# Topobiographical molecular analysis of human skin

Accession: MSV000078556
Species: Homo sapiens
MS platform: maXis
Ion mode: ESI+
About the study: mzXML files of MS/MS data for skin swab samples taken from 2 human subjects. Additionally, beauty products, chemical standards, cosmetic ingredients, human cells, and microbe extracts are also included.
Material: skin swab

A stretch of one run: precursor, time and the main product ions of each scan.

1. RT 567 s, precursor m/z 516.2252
1. 177.090 : 1000
2. 377.192 : 465
3. 239.140 : 282
4. 105.032 : 225
5. 235.140 : 170
6. 98.983 : 153
7. 178.092 : 146
8. 141.161 : 129
9. 378.188 : 109
10. 365.129 : 87
11. 142.170 : 79
12. 477.303 : 65
13. 379.293 : 57
14. 104.852 : 55
15. 155.175 : 55
16. 366.138 : 50
17. 112.084 : 48
18. 175.028 : 48
19. 247.143 : 48
20. 376.293 : 48
21. 479.312 : 48
22. 105.066 : 46
23. 179.094 : 46
24. 221.044 : 46
25. 500.420 : 44
26. 106.037 : 41
27. 343.797 : 41
28. 366.941 : 41

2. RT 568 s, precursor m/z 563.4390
1. 519.448 : 1000
2. 379.294 : 558
3. 239.138 : 529
4. 293.172 : 467
5. 237.110 : 393
6. 520.446 : 384
7. 507.399 : 347
8. 209.116 : 314
9. 98.982 : 244
10. 153.052 : 145
11. 508.404 : 145
12. 141.163 : 141
13. 525.434 : 128
14. 250.901 : 120
15. 256.121 : 120
16. 380.296 : 112
17. 133.085 : 107
18. 129.990 : 103
19. 191.104 : 103
20. 238.113 : 99
21. 242.189 : 99
22. 354.069 : 95
23. 417.028 : 95
24. 469.478 : 95
25. 552.943 : 95
26. 99.116 : 91
27. 107.046 : 91
28. 145.072 : 91

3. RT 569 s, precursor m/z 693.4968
1. 691.512 : 1000
2. 685.007 : 662
3. 365.136 : 500
4. 309.274 : 375
5. 579.386 : 316
6. 117.087 : 309
7. 337.100 : 302
8. 679.467 : 302
9. 687.996 : 272
10. 521.222 : 250
11. 233.170 : 243
12. 239.240 : 213
13. 353.073 : 206
14. 687.397 : 206
15. 690.500 : 206
16. 231.192 : 199
17. 175.141 : 184
18. 212.178 : 184
19. 116.110 : 177
20. 195.967 : 177
21. 686.042 : 177
22. 261.106 : 169
23. 689.003 : 169
24. 382.127 : 162
25. 445.354 : 162
26. 473.355 : 162

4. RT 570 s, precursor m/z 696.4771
1. 693.527 : 1000
2. 694.034 : 707
3. 173.151 : 353
4. 694.530 : 263
5. 381.105 : 167
6. 685.511 : 167
7. 693.596 : 140
8. 117.090 : 137
9. 353.081 : 130
10. 175.132 : 103
11. 115.110 : 100
12. 232.196 : 97
13. 134.088 : 90
14. 621.427 : 90
15. 231.195 : 87
16. 293.194 : 87
17. 694.897 : 87
18. 255.228 : 83
19. 301.715 : 83
20. 179.091 : 80
21. 279.190 : 80
22. 177.093 : 77
23. 300.349 : 77
24. 347.290 : 77
25. 497.356 : 77
26. 692.604 : 77
27. 299.234 : 73
28. 356.287 : 73

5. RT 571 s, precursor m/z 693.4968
1. 691.510 : 1000
2. 685.512 : 408
3. 685.015 : 374
4. 117.092 : 322
5. 365.134 : 276
6. 690.495 : 259
7. 687.508 : 253
8. 233.175 : 241
9. 255.233 : 236
10. 598.463 : 230
11. 173.153 : 218
12. 381.112 : 213
13. 387.268 : 213
14. 688.002 : 195
15. 337.104 : 190
16. 686.016 : 190
17. 174.153 : 178
18. 307.741 : 155
19. 366.136 : 155
20. 258.820 : 144
21. 377.202 : 144
22. 578.367 : 144
23. 231.192 : 138
24. 261.250 : 138
25. 353.074 : 138
26. 379.911 : 138
27. 405.329 : 138
28. 467.258 : 138

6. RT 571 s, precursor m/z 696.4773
1. 694.031 : 1000
2. 693.530 : 742
3. 694.533 : 651
4. 685.006 : 169
5. 365.134 : 144
6. 548.401 : 137
7. 173.150 : 134
8. 281.240 : 134
9. 309.273 : 123
10. 337.104 : 120
11. 692.996 : 120
12. 687.993 : 116
13. 692.513 : 116
14. 693.890 : 113
15. 262.119 : 109
16. 694.439 : 109
17. 694.850 : 109
18. 117.089 : 106
19. 115.113 : 99
20. 351.124 : 95
21. 320.246 : 92
22. 351.183 : 92
23. 366.149 : 92
24. 429.283 : 92
25. 244.167 : 88
26. 165.158 : 84
27. 269.713 : 84
28. 353.228 : 84

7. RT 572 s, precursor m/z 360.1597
1. 163.074 : 1000
2. 105.032 : 240
3. 164.077 : 116

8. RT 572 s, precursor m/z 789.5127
1. 233.074 : 1000
2. 207.096 : 841
3. 337.101 : 754
4. 787.611 : 652
5. 279.085 : 594
6. 365.135 : 565
7. 261.076 : 551
8. 190.094 : 522
9. 251.085 : 435
10. 786.594 : 420
11. 617.392 : 406
12. 252.087 : 391
13. 197.065 : 377
14. 309.277 : 377
15. 161.135 : 362
16. 338.109 : 362
17. 137.056 : 333
18. 139.915 : 333
19. 192.074 : 333
20. 218.921 : 333
21. 619.413 : 333
22. 786.186 : 333
23. 128.099 : 319
24. 187.075 : 319
25. 217.048 : 319
26. 282.937 : 319
27. 305.172 : 319
28. 680.497 : 319

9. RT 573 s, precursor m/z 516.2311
1. 177.089 : 1000
2. 239.140 : 443
3. 98.983 : 312
4. 377.194 : 290
5. 105.032 : 276
6. 379.294 : 205
7. 178.094 : 170
8. 123.042 : 122
9. 141.161 : 99
10. 243.939 : 88
11. 477.300 : 88
12. 235.146 : 74
13. 133.082 : 71
14. 378.202 : 71
15. 316.178 : 68
16. 291.732 : 65
17. 307.151 : 65
18. 375.306 : 65
19. 499.236 : 65
20. 226.951 : 60
21. 481.300 : 60
22. 513.370 : 60
23. 175.011 : 57
24. 295.220 : 57
25. 380.070 : 57
26. 141.110 : 54
27. 179.094 : 54
28. 245.947 : 54

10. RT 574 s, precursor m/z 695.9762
1. 694.031 : 1000
2. 693.529 : 902
3. 173.152 : 152
4. 115.109 : 132
5. 381.105 : 58
6. 693.421 : 53
7. 337.104 : 50
8. 117.089 : 49
9. 353.078 : 45
10. 692.525 : 45
11. 688.005 : 43
12. 694.237 : 43
13. 174.155 : 42
14. 157.120 : 41

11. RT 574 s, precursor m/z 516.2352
1. 177.089 : 1000
2. 377.192 : 194
3. 105.031 : 176
4. 239.139 : 170
5. 98.984 : 161
6. 477.308 : 142
7. 141.162 : 138
8. 379.293 : 105
9. 178.093 : 95
10. 123.039 : 88
11. 365.130 : 67
12. 99.118 : 56
13. 124.041 : 56
14. 231.121 : 54
15. 152.146 : 52
16. 178.045 : 49
17. 378.193 : 49
18. 214.968 : 47
19. 514.542 : 47
20. 235.140 : 45
21. 419.253 : 45
22. 175.012 : 43
23. 190.893 : 43
24. 365.230 : 43
25. 372.201 : 43
26. 379.195 : 43

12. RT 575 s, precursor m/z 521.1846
1. 239.139 : 1000
2. 98.982 : 674
3. 141.162 : 596
4. 379.296 : 537
5. 519.453 : 373
6. 380.298 : 217
7. 240.141 : 183
8. 142.166 : 177
9. 365.145 : 140
10. 178.091 : 118
11. 479.392 : 115
12. 477.306 : 112
13. 478.312 : 109
14. 145.067 : 87
15. 219.121 : 87
16. 226.957 : 87
17. 257.150 : 78
18. 379.989 : 78
19. 107.971 : 75
20. 283.097 : 75
21. 337.106 : 75
22. 365.283 : 75
23. 413.193 : 75
24. 322.170 : 71
25. 116.990 : 68
26. 336.843 : 68
27. 384.237 : 68
28. 105.032 : 65

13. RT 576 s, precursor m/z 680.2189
1. 365.134 : 1000
2. 337.103 : 559
3. 366.137 : 212
4. 338.106 : 109
5. 367.138 : 51

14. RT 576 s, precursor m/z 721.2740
1. 365.140 : 1000
2. 307.257 : 844
3. 381.102 : 800
4. 105.032 : 755
5. 378.196 : 733
6. 377.206 : 689
7. 173.152 : 600
8. 298.738 : 600
9. 345.251 : 555
10. 193.111 : 533
11. 206.138 : 533
12. 283.261 : 533
13. 361.251 : 533
14. 481.858 : 533
15. 592.433 : 533
16. 272.202 : 489
17. 364.292 : 489
18. 376.223 : 489
19. 561.419 : 489
20. 149.062 : 467
21. 330.231 : 467
22. 378.154 : 467
23. 717.546 : 467
24. 719.598 : 467
25. 123.047 : 444
26. 150.137 : 444
27. 239.154 : 444
28. 242.152 : 444

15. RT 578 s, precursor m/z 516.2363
1. 177.089 : 1000
2. 105.031 : 201
3. 377.193 : 186
4. 239.137 : 81
5. 141.160 : 77
6. 178.096 : 71
7. 98.984 : 68
8. 123.047 : 68
9. 379.296 : 65
10. 378.192 : 51
11. 365.127 : 43

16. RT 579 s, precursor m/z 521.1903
1. 98.982 : 1000
2. 239.137 : 887
3. 379.294 : 835
4. 240.142 : 391
5. 105.034 : 365
6. 177.093 : 330
7. 141.086 : 287
8. 391.335 : 287
9. 519.450 : 270
10. 282.946 : 200
11. 326.840 : 200
12. 478.303 : 200
13. 197.113 : 191
14. 366.132 : 174
15. 380.295 : 174
16. 451.180 : 174
17. 100.988 : 165
18. 141.161 : 165
19. 178.087 : 165
20. 243.939 : 165
21. 254.057 : 165
22. 337.139 : 165
23. 369.795 : 165
24. 107.966 : 156
25. 365.144 : 148
26. 477.305 : 130

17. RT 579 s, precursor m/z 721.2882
1. 381.108 : 1000
2. 298.739 : 741
3. 177.090 : 707
4. 283.264 : 655
5. 365.131 : 655
6. 179.099 : 535
7. 241.193 : 483
8. 322.891 : 483
9. 115.116 : 465
10. 245.137 : 448
11. 214.152 : 431
12. 335.192 : 431
13. 690.345 : 431
14. 290.237 : 414
15. 485.356 : 414
16. 231.163 : 396
17. 429.285 : 396
18. 438.799 : 396
19. 578.917 : 396
20. 697.972 : 396
21. 719.405 : 396
22. 105.033 : 379
23. 113.054 : 379
24. 678.983 : 379
25. 714.538 : 379
26. 243.167 : 362
27. 407.229 : 362
28. 506.254 : 362

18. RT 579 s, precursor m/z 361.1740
1. 163.074 : 1000
2. 105.032 : 254
3. 164.077 : 161

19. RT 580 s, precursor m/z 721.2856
1. 381.107 : 1000
2. 283.264 : 534
3. 718.610 : 507
4. 177.087 : 493
5. 718.224 : 493
6. 319.869 : 480
7. 599.278 : 411
8. 719.666 : 411
9. 148.122 : 384
10. 117.090 : 356
11. 719.489 : 343
12. 718.408 : 329
13. 377.189 : 315
14. 718.498 : 315
15. 106.949 : 288
16. 337.095 : 288
17. 405.305 : 288
18. 717.365 : 288
19. 264.228 : 274
20. 282.957 : 274
21. 379.924 : 274
22. 501.354 : 274
23. 679.595 : 274
24. 714.026 : 274
25. 714.860 : 274
26. 207.138 : 260
27. 238.843 : 260
28. 381.257 : 260

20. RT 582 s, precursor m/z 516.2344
1. 177.089 : 1000
2. 377.194 : 319
3. 105.031 : 217
4. 178.094 : 110
5. 239.143 : 80
6. 123.042 : 74
7. 243.937 : 72
8. 379.308 : 70
9. 365.130 : 65
10. 499.233 : 61
11. 478.334 : 55
12. 175.011 : 53
13. 501.257 : 53
14. 259.166 : 51
15. 378.197 : 51
16. 98.983 : 46
17. 261.119 : 46
18. 315.030 : 46
19. 328.201 : 46
20. 337.099 : 46
21. 158.967 : 44
22. 160.105 : 44
23. 310.905 : 44
24. 334.029 : 44
25. 365.226 : 44
26. 479.326 : 42
27. 242.071 : 40
28. 330.882 : 40

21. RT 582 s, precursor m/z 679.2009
1. 365.134 : 1000
2. 337.103 : 525
3. 366.136 : 177
4. 338.107 : 117
5. 339.102 : 41

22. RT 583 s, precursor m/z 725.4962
1. 722.319 : 1000
2. 722.550 : 702
3. 337.102 : 396
4. 723.323 : 373
5. 723.050 : 302
6. 365.132 : 220
7. 721.319 : 200
8. 173.151 : 180
9. 381.108 : 173
10. 115.110 : 133
11. 723.545 : 125
12. 270.211 : 114
13. 231.195 : 106
14. 291.223 : 106
15. 382.108 : 102
16. 401.125 : 102
17. 722.055 : 102
18. 211.128 : 98
19. 714.541 : 94
20. 715.062 : 94
21. 721.550 : 94
22. 233.181 : 90
23. 244.160 : 90
24. 366.129 : 90
25. 388.868 : 90
26. 521.242 : 90
27. 225.217 : 86
28. 251.207 : 86

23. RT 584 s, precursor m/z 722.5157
1. 381.105 : 1000
2. 714.034 : 713
3. 365.129 : 632
4. 173.152 : 574
5. 720.217 : 517
6. 177.091 : 494
7. 720.044 : 448
8. 719.634 : 425
9. 283.263 : 402
10. 383.107 : 356
11. 621.402 : 356
12. 337.106 : 345
13. 715.545 : 322
14. 270.986 : 310
15. 720.630 : 310
16. 216.913 : 299
17. 269.717 : 299
18. 570.400 : 299
19. 715.168 : 287
20. 105.035 : 276
21. 685.439 : 276
22. 708.098 : 276

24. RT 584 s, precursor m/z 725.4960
1. 722.546 : 1000
2. 723.050 : 615
3. 722.321 : 417
4. 723.553 : 365
5. 337.102 : 294
6. 365.132 : 260
7. 338.106 : 195
8. 723.322 : 157
9. 173.149 : 122
10. 115.112 : 120
11. 721.314 : 96
12. 338.363 : 90
13. 641.475 : 90
14. 283.254 : 87
15. 522.206 : 87
16. 118.089 : 85
17. 293.191 : 82
18. 381.109 : 82
19. 383.103 : 82
20. 214.153 : 73
21. 275.218 : 73
22. 443.865 : 70
23. 175.957 : 67
24. 177.085 : 67
25. 289.252 : 67
26. 322.216 : 67
27. 303.184 : 64
28. 723.205 : 64

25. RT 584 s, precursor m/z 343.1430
1. 163.073 : 1000
2. 105.031 : 214
3. 164.077 : 137
4. 341.263 : 65
5. 139.910 : 54
6. 107.965 : 52
7. 106.038 : 50
8. 309.201 : 48
9. 165.076 : 46
10. 227.082 : 41
11. 280.277 : 41
12. 327.207 : 41

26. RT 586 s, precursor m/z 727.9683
1. 725.527 : 1000
2. 725.029 : 567
3. 726.027 : 483
4. 337.101 : 321
5. 365.130 : 114
6. 366.134 : 111
7. 209.073 : 90
8. 269.874 : 81
9. 521.222 : 81
10. 153.133 : 78
11. 396.919 : 78
12. 407.016 : 78
13. 185.134 : 75
14. 295.254 : 75
15. 724.565 : 72
16. 726.184 : 72
17. 174.158 : 69
18. 272.700 : 69
19. 412.875 : 69
20. 724.049 : 69
21. 243.167 : 66
22. 373.225 : 66
23. 121.107 : 63
24. 253.070 : 63
25. 291.210 : 63
26. 369.249 : 63
27. 563.742 : 63
28. 659.450 : 63

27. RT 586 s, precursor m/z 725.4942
1. 722.552 : 1000
2. 723.049 : 738
3. 723.552 : 472
4. 337.101 : 397
5. 722.316 : 338
6. 117.090 : 213
7. 338.100 : 209
8. 253.069 : 206
9. 723.312 : 206
10. 231.190 : 200
11. 115.110 : 184
12. 381.112 : 184
13. 365.136 : 150
14. 173.149 : 134
15. 723.947 : 119
16. 299.242 : 116
17. 233.171 : 106
18. 382.114 : 106
19. 721.303 : 97
20. 723.257 : 94
21. 279.217 : 87
22. 716.546 : 87
23. 721.494 : 87
24. 331.247 : 84
25. 279.243 : 78
26. 383.259 : 78
27. 661.470 : 78
28. 681.545 : 78

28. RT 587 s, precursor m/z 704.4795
1. 365.134 : 1000
2. 366.137 : 135

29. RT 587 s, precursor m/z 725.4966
1. 723.054 : 1000
2. 722.551 : 976
3. 723.556 : 570
4. 381.107 : 182
5. 365.133 : 168
6. 722.317 : 158
7. 714.036 : 152
8. 173.153 : 126
9. 383.107 : 115
10. 243.948 : 110
11. 721.310 : 110
12. 337.104 : 104
13. 382.107 : 102
14. 716.511 : 99
15. 723.327 : 99
16. 723.894 : 94
17. 366.139 : 86
18. 522.223 : 80
19. 721.513 : 80
20. 721.848 : 78
21. 105.066 : 75
22. 253.071 : 75
23. 265.964 : 75
24. 338.105 : 75
25. 99.035 : 72
26. 233.205 : 72
27. 408.304 : 72
28. 427.294 : 72

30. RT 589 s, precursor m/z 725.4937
1. 723.049 : 1000
2. 722.548 : 729
3. 173.151 : 269
4. 723.546 : 262
5. 337.102 : 192
6. 381.110 : 128
7. 253.071 : 108
8. 365.132 : 104
9. 722.324 : 104
10. 231.190 : 88
11. 327.765 : 88
12. 714.042 : 81
13. 115.107 : 79
14. 383.099 : 71
15. 289.230 : 68
16. 382.114 : 64
17. 429.272 : 64
18. 369.258 : 59
19. 573.884 : 57
20. 721.320 : 57
21. 723.323 : 57
22. 117.089 : 53
23. 181.048 : 53
24. 243.944 : 53
25. 272.185 : 53
26. 284.262 : 53
27. 455.871 : 53
28. 558.291 : 53
